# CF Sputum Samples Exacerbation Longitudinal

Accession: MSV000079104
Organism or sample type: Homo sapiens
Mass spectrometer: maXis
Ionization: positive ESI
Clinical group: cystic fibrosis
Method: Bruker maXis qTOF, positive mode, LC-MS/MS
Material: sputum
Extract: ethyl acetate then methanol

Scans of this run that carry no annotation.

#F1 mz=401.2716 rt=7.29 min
strong (>30%): 399.3122
medium (5-30%): 122.0698 147.0805 181.1135 194.9417 195.1335 195.9517 221.1665 222.0257 223.9366 231.1080 250.9400 265.8756 268.8826 270.9130 282.1750 282.9913 286.3256 286.8938 299.1936 301.1172 301.8532 305.0740 313.2024 315.1638 317.2044 320.8671 326.1937 326.9994 331.2091 333.8548 337.2101 342.8786 344.1906 353.3497 355.8907

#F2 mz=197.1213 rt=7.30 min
strong (>30%): 131.0034 132.9282 138.9522 139.9491 149.0132 156.9619 157.9613 158.9717 174.9746 176.9816
medium (5-30%): 95.0551 98.9794 100.9933 109.1042 112.9979 119.0890 121.0670 122.1050 131.0829 132.9489 134.9400 140.9610 142.1605 150.0186 152.9580 160.0357 161.9598 166.9134 167.0291 173.0000 179.0916 180.9528 180.9716 183.9502 194.9099

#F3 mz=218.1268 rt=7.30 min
strong (>30%): 112.9934 131.0018 149.0128 150.0161
medium (5-30%): 91.0568 93.0690 95.0877 98.9774 100.9893 109.1045 114.8574 115.9435 116.9335 117.0756 120.0073 120.0291 121.1020 123.0790 123.1165 128.9882 133.0453 133.0981 134.1033 135.1170 148.9892 153.9737 156.9888 160.9232 167.0240 168.0131 176.1554 176.9355 176.9699 189.0516 200.0037 200.9505

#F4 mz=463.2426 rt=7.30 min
strong (>30%): 196.1078 343.1989
medium (5-30%): 128.9566 178.0252 191.0627 194.9362 216.0699 220.1584 245.2287 263.0889 279.9062 281.1028 304.3340 319.1973 328.3864 328.9095 337.1648 337.2086 339.2248 341.1945 343.2362 353.2337 361.2060 362.2192 362.2867 366.8734 377.1761 388.9155 389.1432 392.8778 393.2172 394.2242 399.2426 405.8510 435.2193 447.1957

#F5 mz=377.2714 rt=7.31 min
strong (>30%): 97.1034 100.9973 105.0696 121.0998 131.0036 132.0074 133.0992 134.9969 135.1216 143.0922 147.0642 149.1253 157.1048 161.1366 173.0366 177.1715 189.1008 195.9099 213.1573 246.1552 250.8738 257.0583 258.8803 264.2556 264.9030 293.8982 305.2234 310.9096 312.9170 314.9186 319.2032 320.1920 324.1991 331.3830 334.8737 336.2299

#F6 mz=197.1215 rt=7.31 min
strong (>30%): 95.0855 98.9750 100.9922 107.0845 112.9920 119.0890 131.0051 149.0143 156.9643 158.9696 174.9766 176.9827
medium (5-30%): 92.0561 103.0558 105.0715 106.0062 109.1042 116.8948 121.0298 128.0204 131.1308 131.9182 133.0567 134.9412 136.9484 138.9546 139.9505 140.9637 141.1444 150.0137 153.0097 157.9704 165.9813 175.9679 182.9690 192.9832

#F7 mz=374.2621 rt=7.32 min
strong (>30%): 149.0139 197.1203 206.1279 263.2394 319.1991 337.2070 374.2623
medium (5-30%): 93.0747 95.0844 108.0941 109.1040 111.0817 112.0289 131.0022 137.1368 151.1517 175.1470 215.1348 221.1891 223.0529 243.1474 245.2285 269.1699 283.1721 294.9036 312.9158 320.1970 324.0800 330.9266 334.8862 337.2783 338.2096 339.2058 339.2400 354.8852 363.8871

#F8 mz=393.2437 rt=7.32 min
strong (>30%): 131.0043 184.0852 220.9712 248.9860 279.1642 310.8857 319.1986 337.2080 338.8699 346.1071 353.2300
medium (5-30%): 104.1050 105.0718 112.9940 149.0134 149.0268 150.0381 154.9433 163.1525 193.0844 210.9750 221.0866 241.8341 247.3119 259.0469 276.8944 292.9096 294.9022 320.1953 330.9194 333.2857 347.2261 348.9193 355.2264 375.2267 391.3015

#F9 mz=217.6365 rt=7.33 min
strong (>30%): 131.0023 149.0130
medium (5-30%): 95.0860 95.1114 98.9757 100.9923 104.9800 106.0738 107.0840 108.0879 109.1006 112.9924 119.0021 119.0871 121.1073 123.1143 131.0966 134.9366 134.9967 135.1211 153.0097 156.9644 159.9375 167.0269 176.9805 190.1422 195.0640 202.9444 210.9866
weak (<5%): 137.0300 150.0137 151.0221 169.0310 171.0371 200.1416 213.0818

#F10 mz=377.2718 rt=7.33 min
strong (>30%): 90.9842 91.0525 93.0344 121.1042 131.0048 131.0875 147.1173 149.0087 186.9205 206.0375 206.1265 227.0356 235.9375 239.8698 257.0456 258.8771 262.2471 275.9018 276.8930 278.8892 292.9111 294.9063 302.8810 303.9175 312.0482 312.9147 313.9108 314.9188 320.2039 324.9225 329.8270 330.9299 338.2220 349.2651 354.8739 373.2132

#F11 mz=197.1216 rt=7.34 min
strong (>30%): 91.0582 95.0872 100.9913 101.9536 107.0859 110.0061 110.1043 112.9910 113.9633 113.9952 116.9873 120.9510 123.0900 131.0026 132.0086 134.9436 135.9395 138.9549 140.9568 147.0425 149.0137 150.1015 154.9508 155.9657 156.9642 157.9629 158.9399 158.9704 167.9718 174.9737 176.9833 192.9849 193.9898
medium (5-30%): 98.9804 121.0320 160.9232

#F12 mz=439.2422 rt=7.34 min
strong (>30%): 319.1980 320.2038 337.2094
medium (5-30%): 116.0721 119.0108 119.0868 123.1187 131.0055 147.1149 159.0049 161.9650 172.0406 177.0070 184.0825 185.9341 222.9073 263.2416 277.1196 280.9861 299.1553 302.1541 303.2035 328.7002 329.0070 330.6516 337.3475 338.2102 339.2222 342.2782 342.8767 353.2524 355.2178 357.2248 357.8758 393.2014 418.8720

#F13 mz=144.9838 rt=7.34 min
strong (>30%): 88.9530 103.9529 106.0035 116.9270 121.9668 124.0170
weak (<5%): 63.0868

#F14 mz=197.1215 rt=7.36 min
strong (>30%): 98.9745 130.9645 131.9548 134.9399 138.9535 140.9632 142.9471 144.9672 149.0135 156.9620 158.9703 171.9597 171.9780 174.9769 175.9785 176.9833
medium (5-30%): 91.0563 112.9966 116.9313 119.0846 122.9443 130.9979 131.0807 136.9415 142.1226 142.9637 145.9489 153.9565 157.9629 158.0004 158.9916 161.0090 171.0397 192.9895 194.0591 194.9946

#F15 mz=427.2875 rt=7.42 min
strong (>30%): 114.0377 118.9978 125.0004 150.0966 161.1318 162.9477 184.0690 203.0209 208.0253 216.9895 220.9387 246.9802 257.1126 264.8803 274.8944 290.9035 300.6960 306.8912 312.1537 317.1738 331.1548 335.1917 338.2107 341.8660 345.2116 350.8625 358.2298 361.2080 363.2875 369.2903 371.1437 375.0417 384.9967 385.2751 392.8266 404.3209

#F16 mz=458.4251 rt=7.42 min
strong (>30%): 156.1402 174.1494 224.9115 325.3137 326.3199
medium (5-30%): 95.0571 99.1042 105.0065 136.9345 138.1271 143.0994 157.1410 192.1591 194.9445 240.0301 242.9217 278.8650 296.8843 313.2090 317.1828 320.2257 330.3911 339.2301 364.8482 369.2303 371.0517 373.1401 382.0580 386.2317 400.1896 407.1270 408.3688 420.3233 443.4118 447.9831 458.4199

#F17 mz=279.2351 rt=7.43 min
strong (>30%): 95.0845 96.0922 99.0448 104.1091 107.0867 109.1042 119.0846 123.0723 124.1211 126.1314 134.9436 135.1170 135.9442 146.9260 149.0109 172.0772 189.0516 191.9413 219.0760 230.9417 237.9318 245.0511 252.9301
medium (5-30%): 93.0690 122.1006 131.0032 143.9936 147.1173 158.9299 159.0127 159.1306 175.8201 196.9140 201.0408 202.0495 260.9016

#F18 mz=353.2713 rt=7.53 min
strong (>30%): 121.0298 147.1222 152.9530 153.9515 178.8973 181.0680 184.0710 204.0744 214.9189 222.9073 234.9115 236.9045 266.8631 268.1749 269.8756 276.8978 285.1725 290.8916 303.1903 312.9119 313.2165 313.9249 321.1738 332.2059
medium (5-30%): 123.1165 125.0029 199.9193 212.9308 218.9317 240.9189 273.8527 284.3052 295.1927 310.9207 317.1703 338.3425

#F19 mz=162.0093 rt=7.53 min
strong (>30%): 95.0765 104.0563 105.0587 106.9611 124.8539 132.0783 133.0384 134.0918 135.1024 145.0761 146.0812 147.1125
medium (5-30%): 125.1543

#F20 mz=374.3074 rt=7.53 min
strong (>30%): 105.0698 118.9218 125.0697 134.0204 137.0206 149.0062 214.9714 223.0559 236.9076 242.1127 252.9428 253.9820 256.8876 258.8930 258.8968 264.2976 274.1986 276.8955 281.2030 288.9042 291.8785 292.9059 294.9068 295.1004 295.2064 304.1986 312.9193 318.1848 318.8881 328.9384 331.2289 335.2016 338.8772 339.8745 355.2189 374.3072

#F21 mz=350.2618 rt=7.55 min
strong (>30%): 112.0281 223.0524 231.1449 313.2087 331.2166
medium (5-30%): 88.0207 103.0272 107.0867 111.9623 121.0341 131.0023 139.1089 149.0110 155.1812 156.9465 181.1564 184.0777 224.0527 225.0459 230.9780 239.2383 268.2955 270.9228 272.0607 277.9020 284.8894 285.8913 292.8892 295.1967 296.1989 303.8967 311.8865 313.2784 314.2121 320.8885 332.2293

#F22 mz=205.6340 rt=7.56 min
strong (>30%): 131.0011 149.0142 167.0240 170.9642 188.9175 189.9557
medium (5-30%): 112.9860 118.9500 123.1165 125.9929 127.0135 130.0687 130.9622 132.0028 133.0361 144.9336 150.0112 160.9484 161.9574 165.0033 170.1117 173.0288 174.1300 175.9468 177.1341 177.8792 179.7901 179.8755 179.9797 180.0945 180.1853 191.9468 200.9449

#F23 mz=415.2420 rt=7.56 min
strong (>30%): 295.2005 313.2094 331.2204
medium (5-30%): 131.0055 137.0171 159.0001 173.0576 185.0450 209.0772 215.1115 216.9719 233.1517 235.1342 240.2583 252.1552 277.0136 309.0671 313.2883 313.3293 314.2106 324.8902 327.2153 330.9158 332.2246 333.2282 337.2269 339.2370 341.2295 343.1846 345.2006 349.2237 357.2323 358.2373 361.2369 363.3178 413.3268

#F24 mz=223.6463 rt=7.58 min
strong (>30%): 131.0025 134.9442 149.0149
medium (5-30%): 91.0582 98.9774 105.0698 109.1104 112.9944 124.0058 128.0744 131.0943 138.9634 140.9611 142.9804 143.9959 156.0651 156.9750 158.9663 160.9686 170.0572 170.9746 174.0486 174.9951 176.9817 181.9823 182.9394 188.7753 188.8902 189.7747 199.9961 200.1472 200.9490 208.9419

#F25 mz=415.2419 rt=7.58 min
strong (>30%): 295.1965 300.8858 313.2045 331.2183 332.2228 336.8615 339.2208 340.2267
medium (5-30%): 102.0421 112.9923 130.0482 130.9986 140.9600 184.0783 210.9704 212.1010 246.9583 247.1460 259.1013 261.9217 284.8793 292.3581 296.2039 297.1999 302.8810 306.9086 321.2110 324.8651 340.9062 352.8822 359.2540 369.2133 371.8994 375.3000 384.0211 413.3223

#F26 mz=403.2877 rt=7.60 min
strong (>30%): 116.0163 179.1849 250.2532 271.2472 272.9346 278.8750 298.2755 299.2767 320.1901 337.2112 356.9201 366.8658
medium (5-30%): 112.0381 118.0531 119.0868 120.9947 135.1170 136.9345 140.0259 148.1208 163.0280 171.1204 187.1246 230.9719 240.2710 265.2789 272.2512 281.1863 307.2225 345.1969 350.0838 354.2406 360.9016 363.2192 400.8947 403.2891

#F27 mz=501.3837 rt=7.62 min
strong (>30%): 501.3821
medium (5-30%): 149.0184 150.1283 160.9737 223.1034 252.1521 282.2786 283.1487 293.1924 295.1586 299.2035 314.9342 325.8200 327.8997 329.2056 334.7354 335.2089 340.2231 340.8805 341.2223 342.2119 349.0606 353.2696 372.2641 372.7981 381.1599 381.7857 402.3784 413.2820 414.8574 419.8216 430.2472 443.1688 457.2258 467.1993 467.8018

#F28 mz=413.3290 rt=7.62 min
strong (>30%): 295.1978 313.2099 331.2174 413.3290
medium (5-30%): 100.9913 112.9888 131.0038 177.0054 187.0727 237.1067 299.1966 311.1901 314.2078 318.1919 332.2172 339.2287 353.2636 357.2361 363.2397
weak (<5%): 124.9996 149.1277 158.9951 163.0102 164.0155 194.9807 239.2321 240.1133 246.9146 257.2594 291.9023 323.2565 332.8752 333.2151 337.2141 358.2449 364.2440

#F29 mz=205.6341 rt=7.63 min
strong (>30%): 131.0030 149.0131
medium (5-30%): 95.0842 98.9746 100.9930 109.1021 112.9912 121.0998 124.0036 131.0397 132.0048 136.9531 155.9184 156.0551 163.1348 164.9445 167.0278 167.0375 173.1361 174.9714 203.9663
weak (<5%): 131.1103 148.1596 149.9308 150.9316 160.9207 164.9727 202.9954

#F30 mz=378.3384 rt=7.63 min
strong (>30%): 131.0020 149.0149 293.1804 295.1937 311.1905 312.1916 313.2177 329.1970 331.2180
medium (5-30%): 100.9493 112.0285 121.0604 135.0546 144.9983 158.0204 164.9829 178.9692 187.1001 187.9613 191.0297 201.0859 207.0476 222.9935 223.0559 253.0409 264.9062 268.8826 292.9096 294.1828 294.9090 311.1559 312.9172 314.1894 330.2123 331.1367 347.1965

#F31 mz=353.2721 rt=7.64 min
strong (>30%): 131.0027 149.0145 259.1270 295.1983 313.2072 314.2129 331.2198 332.2256 333.2274
medium (5-30%): 95.0961 98.9783 112.0311 114.0207 115.0345 123.1179 132.0120 149.1326 150.0202 155.0350 167.0263 173.0419 194.1312 218.9847 224.0706 225.0531 232.0408 235.0488 255.1340 267.1297 296.1996 299.1866 303.2067 315.2043 316.2105 336.2226 337.2342

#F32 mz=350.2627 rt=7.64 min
strong (>30%): 112.0294 131.0024 223.0504 231.1445 295.1985 313.2091 331.2198
medium (5-30%): 95.0851 103.0244 109.1029 113.0333 114.0271 121.0336 123.1170 137.1325 149.0132 182.1085 191.0227 203.1301 205.0386 212.1376 221.2282 224.0557 225.0586 227.0437 239.2395 240.1525 241.0598 259.1206 296.2019 313.2747 314.2138 314.2762 332.2242 335.2054 350.2575

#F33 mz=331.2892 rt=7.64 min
strong (>30%): 95.0867 109.1013 123.1175 313.2108
medium (5-30%): 67.0533 93.0709 96.0897 97.1015 98.9735 99.0854 100.9913 103.0777 105.0718 107.0847 108.0941 110.1043 111.1177 112.9881 113.1347 115.0751 119.0858 124.1211 131.0068 135.1170 149.0189 151.1517 159.1185 171.1152 181.9850 195.0640 221.1310 245.1165 273.1484 294.1849 295.2003 311.1968

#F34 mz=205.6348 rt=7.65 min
strong (>30%): 131.0020
medium (5-30%): 95.0842 97.9939 98.9755 112.9912 113.9973 116.9873 119.0029 120.0814 121.0998 132.0062 134.9973 149.0118 150.0137 157.0163 160.0181 185.0694 191.9440
weak (<5%): 114.8638 133.0325 133.9582 141.0191 156.0527 161.0292 167.0256 169.0233 174.1248 176.0392

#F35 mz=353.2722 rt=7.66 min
strong (>30%): 131.0034 149.0141 295.1953 313.2053 331.2197 332.2215
medium (5-30%): 95.0881 97.1015 109.1021 112.0318 114.0249 132.0049 133.0020 134.9966 151.0121 155.0300 159.1156 167.0317 169.1009 170.9668 173.0445 179.0437 223.0546 226.0621 227.0459 245.1072 267.1590 287.1681 296.2035 297.2013 305.2478 314.2148 329.1911 333.2217 334.2258 335.2121

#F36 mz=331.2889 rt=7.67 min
strong (>30%): 95.0864 109.1014
medium (5-30%): 101.0593 105.0717 110.1022 111.1132 117.0683 119.0869 121.1029 131.0855 134.1131 135.0800 135.1124 143.0889 145.1001 147.0835 147.1125 149.1316 157.1028 159.1185 161.1000 173.1306 187.1191 189.1724 192.1067 200.1163 219.1113 233.1517 239.2352 269.1046 269.2058 273.1944 296.2068 308.9447 313.2135 314.2132

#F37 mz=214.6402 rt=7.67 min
strong (>30%): 131.0017 149.0137
medium (5-30%): 98.9715 99.0606 100.9933 107.0888 109.1000 112.9916 117.0713 118.9978 129.0719 130.1549 132.9994 135.0846 137.0346 137.0952 138.0920 158.9274 159.1206 159.8897 167.0265 174.9741 189.0488 192.9628 194.1201 200.1107

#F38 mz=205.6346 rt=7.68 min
strong (>30%): 131.0032 149.0133 167.0232
medium (5-30%): 91.0544 95.0862 97.9686 98.9809 103.0529 104.0624 105.0718 109.1037 112.9920 117.0691 119.0608 122.0830 128.0569 129.9915 130.0800 131.0283 132.0020 133.0121 133.0705 137.0276 139.0033 146.9991 150.0160 151.1113 161.9321 165.9788 168.0157 172.0197 179.9743 181.0519 183.9772 197.0425 201.0295

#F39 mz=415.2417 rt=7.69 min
strong (>30%): 295.1963 313.2079 331.2210 367.1992 413.3244
medium (5-30%): 91.0525 111.1173 124.9931 131.0019 140.9931 149.0111 155.0375 159.0277 171.0293 180.9582 189.0133 191.0599 199.0282 224.0647 225.1175 227.0926 237.0761 274.0899 296.2046 314.2126 317.0640 321.2046 331.1454 332.2169 339.2289 342.2230 351.7429 354.2706 368.1991 387.2493 401.1298

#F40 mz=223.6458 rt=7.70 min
strong (>30%): 131.0019 149.0145
medium (5-30%): 98.9715 109.1028 112.9967 116.9765 123.1187 133.1027 136.0509 138.9399 139.0080 140.9600 142.0822 142.9185 143.9969 155.0548 158.9697 159.9703 162.9340 166.0608 166.9415 167.0291 169.0957 170.9772 176.9832 183.0121 184.2067 187.0838 194.9918 196.9280 199.0675 199.9968 201.0803 205.1391 211.0630 217.0863
